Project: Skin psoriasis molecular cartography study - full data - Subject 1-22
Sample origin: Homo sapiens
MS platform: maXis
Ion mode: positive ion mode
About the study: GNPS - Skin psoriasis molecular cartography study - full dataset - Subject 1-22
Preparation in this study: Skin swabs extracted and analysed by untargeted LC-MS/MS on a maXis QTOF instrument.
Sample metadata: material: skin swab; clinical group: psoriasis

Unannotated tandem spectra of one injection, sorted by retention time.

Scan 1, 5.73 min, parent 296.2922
157.0971(1425);169.0400(1979);195.0958(1952);227.0955(1768);237.1216(1082);245.1603(1531);266.2804(1874);296.2903(10000)

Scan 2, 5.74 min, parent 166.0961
84.9557(1658);102.9704(1556);111.1146(1556);124.0853(4185);125.0822(1479);143.9937(357);162.0039(1531);166.0961(10000)

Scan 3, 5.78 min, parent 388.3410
105.0695(2329);107.0842(1505);122.0710(1685);176.1337(1791);210.0521(1362);217.1574(2688);251.1845(2832);269.1275(502);269.2433(10000);270.0752(2079);311.2191(1648);312.7499(1433);315.1948(1075);329.2554(1111);338.2247(2008);354.0140(1254);364.9255(573);371.2264(2472);385.1670(1863);386.3400(2472)

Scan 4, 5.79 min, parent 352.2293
95.0158(2384);107.0843(2461);124.0457(1654);125.0324(2346);143.1099(2384);147.0935(2230);160.0429(5693);163.1545(1923);171.1031(1692);176.1595(2000);212.0814(1885);217.0470(1885);223.1233(2115);229.1846(2115);248.2352(2461);249.1823(2076);289.9370(2000);303.1783(2115);331.1996(1808);331.3099(1962);335.0445(2808);352.2260(10000)

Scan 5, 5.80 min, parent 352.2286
81.0690(3086);95.0874(2203);121.0991(1377);137.1304(2700);139.1109(1295);147.1223(1901);160.0419(1570);175.1426(2148);210.8491(1295);219.0939(1736);228.1000(1433);258.1574(1130);261.2326(1350);270.1583(1267);273.0878(1515);275.1402(1488);277.2239(1460);295.1701(1350);331.3117(4050);332.3248(1130);350.1878(2177);352.2304(10000)

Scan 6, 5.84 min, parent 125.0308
84.9632(4333);102.9826(3748);125.0308(10000)

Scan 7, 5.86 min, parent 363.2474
223.0875(1433);248.0187(955);283.0140(567);317.1968(1462);327.2664(1194);337.9533(418);347.3065(1164);359.2507(1522);360.2537(1254);361.2285(1313);363.2497(10000)

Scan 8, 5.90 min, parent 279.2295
95.0829(1177);109.0981(475);123.1174(1086);140.9942(928);159.1100(1108);173.1263(1154);187.1417(973);205.0981(1018);209.1601(1628);212.0785(1041);213.9901(724);239.0891(1041);243.2037(928);261.1322(1357);279.2335(10000)

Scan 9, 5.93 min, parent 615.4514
193.1257(471);301.2133(471);302.2156(452);319.2259(10000);320.2251(1188);322.2665(478)

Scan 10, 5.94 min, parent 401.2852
91.0541(726);95.0485(542);151.0953(542);161.0949(358);163.8781(368);240.2361(444);249.1577(444);269.1996(498);283.2640(390);296.2916(1235);297.2935(672);301.1416(531);303.1646(531);307.1369(574);317.0714(368);319.2142(130);320.2228(466);341.2230(585);342.2155(629);375.1749(433);399.3569(607);401.2869(10000)

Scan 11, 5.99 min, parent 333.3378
119.0845(10000);120.0866(2797);223.0623(2448);291.1938(2167);291.2963(1259);298.1648(2518);298.2546(6153);331.1916(2028);333.3362(9646)

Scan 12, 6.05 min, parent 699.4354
165.0454(7620);173.1290(7976);221.1525(2858);227.1522(5715);233.1749(10000);239.1783(5000);273.1498(3334);328.9337(2858);367.0960(5953);371.1584(5119);371.2256(4407);372.1608(8095);388.2267(4763);397.2211(3334);508.2740(8095);510.2993(3929);511.3199(5953);525.3004(4407);533.3028(3810);571.3728(9526);693.3735(5715);697.4148(6431)

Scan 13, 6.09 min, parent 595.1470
101.0675(692);149.0159(574);165.0889(649);175.1279(660);193.0535(1958);229.1564(521);301.2094(532);312.1388(447);317.2109(521);341.0717(404);359.0831(511);385.0984(1958);385.2985(511);457.2466(425);534.1284(553);537.1941(564);577.1330(10000);578.1327(2330);579.1475(1627)

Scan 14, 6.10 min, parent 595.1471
149.0307(430);163.0652(430);175.1452(591);189.1087(476);193.0465(1866);194.0465(745);251.1748(461);280.0730(430);321.2393(699);341.0699(645);385.0868(1337);577.1323(10000);578.1406(1920);579.1332(1428)

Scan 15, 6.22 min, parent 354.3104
90.9744(1471);95.0175(4119);97.1012(3088);121.0588(2354);131.0891(1715);149.1361(2009);175.1367(1863);182.0321(2206);183.1528(1617);209.9674(2744);263.2299(2451);285.0724(1765);285.2546(3284);287.2295(2402);295.2234(1422);307.2251(2402);314.3085(833);319.2895(2942);331.3025(10000);333.3010(2009);334.3192(2793);352.3726(1765)

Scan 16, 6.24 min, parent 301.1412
173.0631(9836);237.1808(10000);265.2690(6450);279.9349(8225)

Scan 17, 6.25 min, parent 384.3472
195.0930(2782);234.0826(1347);237.1473(3218);239.1250(2479);247.1513(2043);252.1176(2348);269.2056(1304);283.2623(10000);284.2655(2348);296.2939(1739);310.2811(1044);324.3266(2043);344.1635(1391);357.1471(1957);371.1477(870)

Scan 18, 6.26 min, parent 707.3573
137.0916(1492);167.1037(2178);173.1183(1936);190.0834(1976);239.1435(1896);242.0984(1331);305.1964(1451);371.2474(2017);407.1606(3145);423.2886(1411);467.3095(1936);481.2926(1411);505.3098(1613);553.3106(1411);581.1176(1572);587.4166(1411);603.2593(2500);644.0285(2983);645.0066(1896);659.3339(1814);687.0708(2460);707.3601(10000)

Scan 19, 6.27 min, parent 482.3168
164.1232(2307);175.1123(2380);177.1099(2930);200.0990(1978);218.0849(1758);244.0858(1282);273.2238(1685);283.2625(7764);284.2631(3955);301.0729(842);320.1795(659);323.1128(659);329.1952(1282);350.1930(1025);353.2455(1941);359.2269(1392);361.2177(2014);402.3597(1282);412.8354(1428);434.2625(879);437.3720(1245);482.3105(10000)

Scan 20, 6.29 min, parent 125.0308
102.9579(10000)

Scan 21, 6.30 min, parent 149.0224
148.0903(1331);149.0210(10000);149.0921(1996)

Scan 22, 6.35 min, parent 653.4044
125.0959(2136);183.1322(1748);184.0726(5664);217.1230(1813);225.0677(1586);234.1575(1715);247.1660(1392);255.1711(1813);295.2214(1359);315.0134(2847);321.1891(1877);339.2274(2007);349.2211(1974);378.1469(1423);401.3158(2233);441.2797(1423);467.3004(1327);526.3167(1586);619.2621(1327);635.3881(2297);651.3773(3269);653.4055(10000)

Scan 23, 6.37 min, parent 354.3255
97.0963(2014);99.0643(2380);121.0674(2234);131.0878(3259);147.0856(2234);165.0916(3186);184.0801(1941);212.0425(2124);221.1430(2454);248.0182(2307);283.1092(1685);284.2637(1904);297.2434(1648);309.2855(1868);313.3016(3333);314.3094(1721);331.3052(10000);332.2995(2673);333.3119(1758);349.3080(1648);350.3219(2747);354.3236(3040)

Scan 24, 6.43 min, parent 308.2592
95.0882(5027);139.1063(3047);151.1021(695);177.1289(2245);271.2343(3047);291.2230(1765);303.0597(3851);308.2567(10000)

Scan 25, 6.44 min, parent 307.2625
89.0574(358);95.0875(1661);123.1205(3257);147.1143(1140);151.1540(2345);165.1335(391);181.0852(684);205.1131(1368);209.1497(1466);227.1884(1661);237.1917(1857);247.2010(1335);249.1944(1271);264.0490(1400);267.2281(1271);307.2609(10000)

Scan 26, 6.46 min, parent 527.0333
99.0405(1912);131.0586(1126);133.0833(1775);184.0694(2014);205.0942(1775);245.1478(1638);258.0638(1194);312.1597(1570);324.3247(1707);340.2202(1092);365.2125(1399);389.1768(2184);426.2740(1365);444.3405(2559);452.9965(5322);455.0006(10000);455.9915(1296);492.3454(1570);507.4144(1604);524.3755(1741);525.3820(1126);527.0336(4231)

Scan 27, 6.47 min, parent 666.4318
157.0878(749);161.1353(721);173.1134(652);184.0722(10000);185.0768(1498);189.1103(527);191.0649(790);250.1060(624);283.0155(596);285.1251(624);299.9135(777);328.9622(749);348.2607(777);369.1484(610);393.2982(887);394.3316(666);475.3117(527);523.0170(541);551.0090(555);566.4075(943);570.9432(527);666.4257(5713)

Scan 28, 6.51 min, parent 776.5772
89.0587(2903);99.1208(2651);101.0691(2294);133.0878(4087);177.1146(2688);181.1590(3225);255.1552(1757);257.2449(2330);277.1929(2294);301.0813(1757);327.2228(1613);328.9473(1936);336.1974(1899);353.1517(1827);385.2397(1720);397.2275(1720);441.2964(2401);495.2577(1433);590.3017(1757);693.9980(1398);698.2374(1757);776.5662(10000)

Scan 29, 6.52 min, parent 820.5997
89.0572(2070);101.0596(2114);113.0587(2908);161.1109(2556);184.0689(2776);263.2054(2202);306.7618(2246);335.2192(2070);347.1618(2158);359.2291(2556);398.2533(1630);424.2278(1586);445.9657(2070);456.1118(2026);530.6302(2291);533.3447(1718);537.3441(1542);571.2754(1807);589.3072(2291);635.0469(1630);803.5699(2202);820.6003(10000)

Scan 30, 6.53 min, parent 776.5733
89.0632(1023);125.1355(773);177.1110(2360);189.1131(1002);218.1082(1002);283.1926(1044);318.9270(1064);355.2787(1127);408.1418(960);415.2623(793);421.3403(773);446.2978(960);455.3071(1044);481.3426(1002);564.9431(793);689.3248(814);689.3692(856);736.0530(1023);760.5592(1587);761.5643(1211);774.5195(1252);776.5787(10000)

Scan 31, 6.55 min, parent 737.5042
133.0823(490);173.1168(480);177.0633(546);219.1185(320);266.0330(527);303.1038(433);308.2023(396);333.1718(320);347.1518(358);350.1182(584);356.1116(424);369.2018(508);371.2513(490);395.3702(649);467.2015(358);483.2966(508);485.3185(471);654.9430(452);688.2679(367);703.4979(471);734.5447(847);737.5094(10000)

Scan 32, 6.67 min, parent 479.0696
89.0571(3783);95.0495(3539);166.1022(2399);177.1048(4434);191.1184(10000);205.1139(4635);206.1399(5041);213.1613(2481);251.1781(2236);285.1277(2318);289.2055(2399);328.9742(1912);335.1745(1749);342.0504(2359);423.2171(2236);425.3895(2197);437.0505(2969);453.1813(1708);460.3652(1953);463.3494(1830);465.3486(1667);477.3221(2602)

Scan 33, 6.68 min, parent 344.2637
134.0263(1274);176.9899(1050);240.2669(2325);243.0093(950);245.1794(1375);281.2429(950);284.8928(700);297.2113(1625);298.2684(1100);324.2878(1025);327.2767(375);341.9702(550);342.2611(2600);344.2674(10000)

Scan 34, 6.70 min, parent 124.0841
107.0584(915);124.0868(10000)

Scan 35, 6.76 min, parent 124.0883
84.0440(889);124.0878(10000)

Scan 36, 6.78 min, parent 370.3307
106.0836(9521);107.0908(2280);108.9666(2440);121.0620(2639);165.1131(520);193.2051(680);227.0506(2480);263.2264(1760);283.2753(2159);288.0250(2321);291.2739(1880);307.2597(2360);309.2830(7520);310.2844(2280);311.3002(1440);351.2917(1600);352.0745(1801);352.2895(1960);368.2672(800);368.3747(1600);370.3256(10000)

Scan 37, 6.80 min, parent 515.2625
81.0673(1078);245.1497(679);251.2159(798);283.1725(699);311.2514(1298);315.1979(839);317.1955(459);435.3654(659);453.3249(399);454.3417(958);496.3648(439);512.1964(539);513.3671(1338);515.2575(10000)

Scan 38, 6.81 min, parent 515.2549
139.0814(1741);175.1134(1247);189.1172(941);195.1259(917);210.1167(965);221.1363(1671);229.1687(1317);257.0656(1459);258.1056(941);262.1979(847);398.2631(635);411.2118(1153);434.2999(870);435.3729(847);438.3670(776);439.3257(1247);453.0314(965);458.1739(1835);481.2226(1082);500.1316(1106);513.3542(800);515.2625(10000)

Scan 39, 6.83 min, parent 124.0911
116.9748(602);124.0875(10000)

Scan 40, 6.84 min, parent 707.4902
105.0704(867);109.9745(527);153.1291(597);202.1604(398);213.0961(562);215.0295(668);235.1324(901);255.0976(492);307.2003(597);314.6585(468);317.2022(597);385.2244(421);397.2209(468);517.3439(550);559.2808(410);628.4987(574);652.5033(363);688.5277(562);689.4316(375);691.4490(375);705.4207(901);707.4922(10000)

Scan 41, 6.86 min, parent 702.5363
133.0868(2773);134.0894(2717);136.0967(2891);138.0679(3005);165.0733(3179);175.1324(3699);215.1337(3237);223.8847(3123);227.2377(3123);238.1458(3123);271.2584(3584);279.1503(3005);286.2300(2773);315.3048(3816);320.1958(3179);333.2787(3005);359.2802(3064);384.3189(2891);408.2216(3179);493.2913(2832);570.3594(3816);702.5347(10000)

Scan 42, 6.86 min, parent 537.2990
169.0388(1101);180.1019(734);193.0420(703);247.0111(428);253.1387(978);254.7662(673);265.1092(535);265.2198(688);267.1540(657);279.1562(551);298.8149(688);330.2715(750);343.3017(856);347.2530(581);372.3587(459);379.2799(673);457.3505(10000);458.3512(3059);511.9705(734);534.3907(917);535.3167(1453)

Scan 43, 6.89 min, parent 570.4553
133.0875(1002);135.0984(963);148.0521(910);177.1126(2406);227.2367(533);295.2118(546);315.2951(1093);331.2948(455);341.0943(650);345.3119(468);371.2379(429);497.3673(520);510.4307(819);511.2267(650);513.2332(728);531.3281(416);553.4269(4304);554.4287(754);557.4576(637);560.1198(481);568.4473(988);570.4587(10000)

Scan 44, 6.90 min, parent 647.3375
138.1415(184);163.1093(172);177.1121(188);219.1366(226);239.0912(331);250.2276(264);265.0993(205);273.1094(251);286.2795(251);309.1831(163);321.2285(255);365.1941(239);371.2254(168);442.3439(268);478.3324(176);527.3933(1076);528.3889(285);530.4012(201);543.3810(431);567.3802(197);602.1679(214);647.3429(10000)

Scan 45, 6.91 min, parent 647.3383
94.0376(214);177.1121(151);184.0847(240);231.1225(164);239.0785(151);241.1505(154);245.1872(214);319.2195(192);321.2340(252);325.1204(158);327.2003(189);328.1303(158);348.2833(164);475.1400(208);524.3834(208);527.3921(1066);528.4062(315);543.1252(186);567.3843(183);568.3813(173);645.2692(167);647.3369(10000)

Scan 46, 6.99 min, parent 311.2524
119.0863(1652);168.0340(670);219.2044(335);241.2168(1049);250.1573(759);255.1154(781);275.2712(1116);294.2942(1071);309.1253(1205);309.1996(915);311.2560(10000)

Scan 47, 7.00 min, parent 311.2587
95.0887(1672);151.1559(2242);171.1426(1815);173.1196(1815);237.1021(1494);263.1300(2491);275.2750(1459);276.2827(1282);293.1180(1957);293.2808(2419);309.1894(1886);311.2541(10000)

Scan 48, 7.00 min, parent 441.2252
165.1209(1309);168.0428(1111);185.1418(1309);195.0936(1309);235.1611(1235);256.1360(1136);299.2677(1185);377.2414(1654);383.2428(1185);385.1881(963);441.2212(10000)

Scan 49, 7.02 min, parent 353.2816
107.0844(1923);114.0800(1154);117.0690(1307);131.0926(2179);145.1060(1051);147.0796(1436);153.0973(1436);161.0991(948);197.0290(1025);225.2186(436);231.1429(1384);232.1138(1282);253.2164(1487);260.2138(974);294.2825(1025);295.2990(1410);301.2546(1205);313.2946(2230);321.1505(1410);331.3134(10000);332.3026(3154);349.3059(897)

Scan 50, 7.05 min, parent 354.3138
95.0176(1146);99.0601(562);113.0761(494);125.1305(551);143.0883(551);157.1093(607);175.1520(427);211.1837(742);295.2770(472);313.2915(2686);314.2917(472);329.2889(551);331.3033(10000);332.3022(2180);333.3008(1472);336.2833(573);349.3124(922);352.2891(483);352.3196(708);354.3176(9170)

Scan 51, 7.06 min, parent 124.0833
124.0345(4890);124.0856(10000)

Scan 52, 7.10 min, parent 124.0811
123.0814(970);124.0372(2264);124.0854(10000);124.3429(103)

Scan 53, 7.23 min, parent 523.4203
89.0607(3149);133.0842(8594);151.1524(3958);197.0267(2383);197.2260(2725);207.0077(2595);221.1430(2085);241.2595(2893);262.1080(2042);285.2832(4724);327.2025(3999);337.1983(2213);338.2809(2085);351.1772(2042);380.2753(2766);404.3058(3320);436.3789(2554);475.2551(2085);475.2804(2468);480.4012(3235);521.3259(2085);523.4252(10000)

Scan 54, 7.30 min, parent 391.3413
127.1474(2238);133.0818(2615);151.1019(1805);177.1060(1132);195.1203(10000);197.1333(1401);223.0602(997);241.2524(1132);247.0570(1024);251.0456(1240);255.9855(1617);257.0952(1428);285.2724(1779);301.1426(836);335.2136(2184);347.2530(836);382.3167(728);389.2595(782);391.3374(8008)

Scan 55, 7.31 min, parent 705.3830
132.1051(363);191.0661(213);225.0983(213);233.1673(266);251.1821(173);267.1758(230);293.0889(151);311.1588(186);313.2801(213);379.2794(155);391.2816(177);409.3226(213);475.3197(168);585.4270(669);586.4377(235);625.4944(261);659.9530(208);687.4908(213);689.4195(248);703.3901(319);703.4261(195);705.3821(10000)

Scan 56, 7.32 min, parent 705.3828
184.0725(157);243.1264(157);244.0304(203);277.1848(180);283.1164(220);285.1230(230);311.1564(193);316.1903(190);332.2669(183);409.2183(297);476.2827(160);561.3524(193);576.3998(173);585.4367(591);604.4377(173);605.4497(160);606.3361(217);625.4891(404);626.4967(227);701.2904(220);703.3964(217);705.3835(10000)

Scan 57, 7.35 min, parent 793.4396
113.0546(267);161.0160(332);175.1355(387);183.1248(257);185.1307(312);232.0039(312);259.1712(347);307.1569(397);353.1525(312);377.2535(322);436.2920(282);537.3742(347);648.4193(267);663.3531(277);673.4864(810);674.4812(714);692.5054(282);693.5020(588);713.5419(850);715.5512(327);791.4851(251);793.4366(10000)

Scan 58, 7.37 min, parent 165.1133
124.0312(3577);124.0890(7007);126.0993(1168);165.1155(10000)

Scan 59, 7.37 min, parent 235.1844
94.0755(523);141.0676(2094);175.0349(1425);231.9391(1105);235.1807(10000)

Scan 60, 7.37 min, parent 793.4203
115.0747(7270);140.0685(5971);157.1148(7402);261.0668(8959);282.1974(10000);291.2070(7528);309.2587(6881);313.1598(7528);351.1980(6229);366.0339(6229);405.3260(5450);435.1573(6229);441.3571(8180);469.3645(5582);579.4821(6102);621.4348(6881);666.0888(6881);673.4869(7917);692.5013(9348);694.4747(5450);713.5268(5971);790.5548(6102)

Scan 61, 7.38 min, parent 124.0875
123.0913(865);124.0367(2788);124.0854(10000);124.4046(111)

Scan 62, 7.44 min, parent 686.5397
131.0540(942);131.0679(924);133.0922(887);177.1139(1648);181.1402(724);207.1697(833);217.1723(1033);219.1338(1105);283.1749(743);298.2627(924);307.2588(1377);343.3260(960);371.2616(924);397.3054(906);421.2627(761);454.3493(797);464.2798(942);666.4744(724);669.5012(1467);669.5461(1775);670.5188(1069);686.5337(10000)

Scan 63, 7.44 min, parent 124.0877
123.0722(239);123.0927(505);124.0349(1011);124.0865(10000)
